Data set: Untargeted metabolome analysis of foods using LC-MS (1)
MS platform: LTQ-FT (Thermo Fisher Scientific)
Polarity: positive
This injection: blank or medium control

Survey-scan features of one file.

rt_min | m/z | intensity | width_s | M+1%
102.32 | 788.611 | 4.7e3 | 95 | -
102.32 | 1104.830 | 3.8e3 | 22 | -
102.32 | 752.554 | 3.4e3 | 32 | 41
102.32 | 770.564 | 3.1e3 | 73 | -
102.32 | 720.563 | 2.9e3 | 60 | -
102.35 | 700.557 | 3.3e3 | 35 | -
102.38 | 642.576 | 3.0e3 | 126 | -
102.38 | 609.529 | 2.9e3 | 56 | -
102.38 | 1286.173 | 2.9e3 | 80 | -
102.38 | 526.431 | 2.7e3 | 26 | -
102.41 | 552.398 | 5.7e3 | 9 | -
102.44 | 1380.933 | 5.1e3 | 5 | -
102.44 | 394.575 | 4.4e3 | 11 | -
102.44 | 1251.154 | 3.4e3 | 64 | -
102.47 | 249.206 | 4.3e3 | 34 | -
102.47 | 614.178 | 3.9e3 | 46 | -
102.50 | 198.185 | 4.4e3 | 46 | -
102.50 | 1287.177 | 3.5e3 | 56 | -
102.50 | 595.548 | 3.1e3 | 62 | -
102.50 | 766.533 | 3.0e3 | 33 | -
102.50 | 378.249 | 2.7e3 | 39 | -
102.50 | 341.251 | 2.5e3 | 19 | -
102.53 | 789.151 | 6.1e3 | 23 | -
102.53 | 937.864 | 5.2e3 | 64 | 78
102.53 | 706.585 | 3.7e3 | 29 | -
102.53 | 440.304 | 3.6e3 | 111 | -
102.53 | 502.196 | 2.8e3 | 19 | -
102.57 | 297.242 | 3.5e3 | 10 | -
102.60 | 1013.862 | 3.8e3 | 62 | -
102.63 | 394.581 | 5.2e3 | 24 | -
102.63 | 552.407 | 4.8e3 | 21 | -
102.63 | 424.932 | 4.8e3 | 28 | -
102.63 | 461.305 | 4.1e3 | 46 | -
102.63 | 1250.151 | 3.6e3 | 38 | -
102.63 | 368.274 | 2.7e3 | 41 | -
102.66 | 552.390 | 5.9e3 | 33 | -
102.66 | 502.175 | 3.2e3 | 21 | -
102.66 | 564.882 | 3.1e3 | 30 | -
102.69 | 458.279 | 4.6e3 | 43 | -
102.69 | 460.344 | 4.0e3 | 13 | -
